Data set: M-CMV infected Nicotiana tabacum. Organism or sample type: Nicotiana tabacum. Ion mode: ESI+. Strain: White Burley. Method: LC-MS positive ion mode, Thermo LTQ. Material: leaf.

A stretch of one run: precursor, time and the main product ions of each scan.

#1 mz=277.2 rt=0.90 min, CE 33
strong (>30%): 220.2 194.1 163.1
medium (5-30%): 234.1 221.2 219.3 164.1 162.1 132.1 105.9
weak (<5%): 259.2 195.2 188.2 170.0 165.2 120.0 107.0 83.9

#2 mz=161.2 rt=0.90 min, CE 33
strong (>30%): 129.8
medium (5-30%): 161.0 131.0
weak (<5%): 146.1 144.1 143.0 132.9 131.9 118.0

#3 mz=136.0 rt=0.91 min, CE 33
strong (>30%): 136.0

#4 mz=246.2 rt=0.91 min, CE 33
strong (>30%): 215.1 203.2 189.1
medium (5-30%): 229.1 228.1 216.2 201.2 190.1 184.1 172.1 163.2 158.1 146.2 136.1 83.8
weak (<5%): 210.2 204.2 186.1

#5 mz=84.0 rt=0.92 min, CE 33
strong (>30%): 83.9

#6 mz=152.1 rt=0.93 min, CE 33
strong (>30%): 152.0
medium (5-30%): 135.1 123.0
weak (<5%): 136.1 133.9 133.0 123.9 110.0 108.8 107.0

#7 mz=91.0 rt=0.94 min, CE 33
strong (>30%): 90.8
medium (5-30%): 74.0 73.0
weak (<5%): 60.9 59.0

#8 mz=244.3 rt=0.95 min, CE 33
strong (>30%): 83.9
medium (5-30%): 227.1 215.1 199.1 112.0 84.9
weak (<5%): 226.1 225.2 216.2 213.3 201.1 175.0 144.0 82.0

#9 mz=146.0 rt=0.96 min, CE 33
strong (>30%): 146.0 128.9 127.8 103.8 87.0
medium (5-30%): 85.9 59.9
weak (<5%): 130.0 111.0 105.0 88.0 71.9

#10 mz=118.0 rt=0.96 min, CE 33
strong (>30%): 118.0 71.9

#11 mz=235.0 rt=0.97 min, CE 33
strong (>30%): 118.0
medium (5-30%): 217.1 216.2 189.9
weak (<5%): 234.9 226.3 218.2 207.1 206.1 198.9 189.0 179.1 71.9

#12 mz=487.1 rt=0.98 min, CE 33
strong (>30%): 244.0

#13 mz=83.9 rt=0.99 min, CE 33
strong (>30%): 83.8

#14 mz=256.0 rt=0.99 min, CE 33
strong (>30%): 124.0

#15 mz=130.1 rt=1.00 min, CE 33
strong (>30%): 130.0 111.9
medium (5-30%): 84.8
weak (<5%): 83.9 70.0

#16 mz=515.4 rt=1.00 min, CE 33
strong (>30%): 341.3
medium (5-30%): 498.4 497.4 472.3 470.3 469.3 459.3 458.3 432.2 342.3 297.2 284.2 258.2
weak (<5%): 484.4 433.3 310.3 298.2 285.2

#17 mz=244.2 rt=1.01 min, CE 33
strong (>30%): 215.2 83.9
medium (5-30%): 227.0 226.0 225.0 216.1 112.0
weak (<5%): 213.2 201.1 198.0 85.0 81.9

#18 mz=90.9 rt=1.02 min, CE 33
strong (>30%): 90.9
medium (5-30%): 73.0
weak (<5%): 61.8

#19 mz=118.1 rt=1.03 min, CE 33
strong (>30%): 117.9 72.0
weak (<5%): 100.9 99.9 98.9 89.9 75.9 74.8

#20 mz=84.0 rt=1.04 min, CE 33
strong (>30%): 83.8
weak (<5%): 55.0

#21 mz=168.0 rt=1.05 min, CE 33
strong (>30%): 150.0
weak (<5%): 151.0

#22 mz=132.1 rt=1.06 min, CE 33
strong (>30%): 132.0
weak (<5%): 114.2 86.9 68.9

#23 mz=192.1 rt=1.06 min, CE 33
strong (>30%): 174.1
medium (5-30%): 175.1 156.1
weak (<5%): 115.9 98.0

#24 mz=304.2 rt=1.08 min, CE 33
strong (>30%): 287.0
medium (5-30%): 286.3 285.5 199.2 169.9
weak (<5%): 271.8 258.9 258.0 215.0 134.9 133.9 111.0

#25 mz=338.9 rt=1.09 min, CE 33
strong (>30%): 170.0
medium (5-30%): 124.0
weak (<5%): 153.0

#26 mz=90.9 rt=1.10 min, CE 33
strong (>30%): 91.0
medium (5-30%): 73.0

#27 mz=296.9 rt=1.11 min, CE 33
strong (>30%): 149.1
medium (5-30%): 279.3 278.3
weak (<5%): 281.3 280.4 265.2 261.3 260.5 252.0 251.0 250.0 235.2 234.2 225.0 223.9 213.2 208.1 201.0

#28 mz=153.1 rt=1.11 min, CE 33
strong (>30%): 135.9 106.9

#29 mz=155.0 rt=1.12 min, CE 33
strong (>30%): 138.0 137.1 136.4 107.9
medium (5-30%): 109.0 106.9
weak (<5%): 102.0

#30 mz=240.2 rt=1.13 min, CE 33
strong (>30%): 197.1
medium (5-30%): 211.2 198.2
weak (<5%): 223.0 212.2 160.9 133.0

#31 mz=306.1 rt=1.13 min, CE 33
strong (>30%): 153.0
weak (<5%): 288.0 287.3 136.1

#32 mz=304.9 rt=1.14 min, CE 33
strong (>30%): 286.8 152.9
medium (5-30%): 198.9
weak (<5%): 288.1 285.9 261.1 260.1 225.1 155.1 136.0 107.0

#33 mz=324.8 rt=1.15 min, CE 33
strong (>30%): 306.9 305.9 163.0
medium (5-30%): 315.3 308.2 307.5 296.2 289.2 288.0 280.2 279.3 278.4 268.4 265.6 262.2 251.3 240.2 161.2

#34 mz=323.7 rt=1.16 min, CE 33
strong (>30%): 307.1 306.1 305.2 294.9 163.0
medium (5-30%): 323.5 313.8 290.9 288.5 287.6 279.4 277.2 262.4 253.3 245.2 206.2 192.1 112.1

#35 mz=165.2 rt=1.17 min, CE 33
strong (>30%): 132.9 107.0
medium (5-30%): 132.2 131.1 121.0 105.9 85.1 83.9
weak (<5%): 134.0 130.1 120.0 108.0 95.0 93.9 81.0 79.9

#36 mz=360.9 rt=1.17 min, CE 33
strong (>30%): 342.3 324.9 163.3
medium (5-30%): 350.9 343.9 343.1 332.2 324.2 322.5 315.2 314.4 299.3 295.2 250.5 164.2 162.2 161.3 130.2

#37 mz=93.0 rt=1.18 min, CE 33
strong (>30%): 92.8
medium (5-30%): 65.9

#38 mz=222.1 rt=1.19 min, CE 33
strong (>30%): 186.8
medium (5-30%): 204.8 204.1 168.9 113.0
weak (<5%): 187.9

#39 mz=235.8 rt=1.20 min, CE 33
strong (>30%): 226.3 219.0 218.1 217.0 190.0 189.0 178.9 163.1
medium (5-30%): 207.7 206.6 204.1 202.8 200.3 191.1 176.1 158.9 145.9 123.2

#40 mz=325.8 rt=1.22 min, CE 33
strong (>30%): 163.1

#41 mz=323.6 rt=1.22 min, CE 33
strong (>30%): 304.9 294.8
medium (5-30%): 314.8 313.8 306.0 295.7 291.9 281.0 280.3 279.3 277.8 264.5 263.0 262.3 163.0 123.1
weak (<5%): 287.3 185.3

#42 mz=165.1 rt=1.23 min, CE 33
strong (>30%): 133.0 107.0
medium (5-30%): 132.0 131.0 121.0 105.9 84.9 83.9
weak (<5%): 133.9 130.3 120.1 108.1 94.9 80.0

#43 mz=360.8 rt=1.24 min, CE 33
strong (>30%): 343.9 342.9 163.2
medium (5-30%): 350.4 344.7 341.8 333.1 324.9 315.7 314.9 313.9 287.0 269.1 262.3 246.3 219.1 162.2 161.1

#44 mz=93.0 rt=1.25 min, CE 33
strong (>30%): 92.9

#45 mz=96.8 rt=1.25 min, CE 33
strong (>30%): 96.9 95.9

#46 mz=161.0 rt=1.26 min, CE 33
strong (>30%): 161.0
weak (<5%): 159.1 103.9

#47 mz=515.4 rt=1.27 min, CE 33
strong (>30%): 469.3
medium (5-30%): 497.4 470.5 458.4 432.3 341.3
weak (<5%): 498.4 484.4 472.3 459.4 433.2 412.3 386.3 342.3

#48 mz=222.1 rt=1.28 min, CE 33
strong (>30%): 186.9
medium (5-30%): 204.8 203.9 168.9 113.0
weak (<5%): 203.2 185.7 143.1

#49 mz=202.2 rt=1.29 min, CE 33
strong (>30%): 101.9
medium (5-30%): 146.1 61.8
weak (<5%): 185.2 184.1 122.9 83.9

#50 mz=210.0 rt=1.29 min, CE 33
strong (>30%): 193.0
medium (5-30%): 177.9 174.8

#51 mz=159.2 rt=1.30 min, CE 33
strong (>30%): 159.0
medium (5-30%): 117.9
weak (<5%): 144.1 142.1 141.1 139.9 132.1 99.9

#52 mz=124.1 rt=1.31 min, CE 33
strong (>30%): 106.9
medium (5-30%): 123.9

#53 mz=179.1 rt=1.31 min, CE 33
strong (>30%): 132.0
medium (5-30%): 161.1 147.9 133.0 130.0
weak (<5%): 162.1 134.2 119.9

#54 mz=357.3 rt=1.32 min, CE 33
strong (>30%): 179.1
medium (5-30%): 132.0
weak (<5%): 180.2 129.9

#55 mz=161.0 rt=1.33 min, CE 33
strong (>30%): 144.0
medium (5-30%): 107.0
weak (<5%): 161.2 132.0 118.0 105.9

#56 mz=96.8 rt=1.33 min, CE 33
strong (>30%): 96.9 95.9

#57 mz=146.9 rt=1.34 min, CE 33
strong (>30%): 147.1 129.9 129.0 128.0 106.0
medium (5-30%): 119.0 114.7 101.0 72.0
weak (<5%): 144.9 131.2 127.0 117.9 105.0 101.9 100.0 75.0 74.0

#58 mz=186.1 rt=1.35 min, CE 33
strong (>30%): 169.1
medium (5-30%): 168.2 140.0

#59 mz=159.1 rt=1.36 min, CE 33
strong (>30%): 159.0
weak (<5%): 144.0 142.1 140.9 140.0 132.1 118.0 102.1

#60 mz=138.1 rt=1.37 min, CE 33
strong (>30%): 121.0
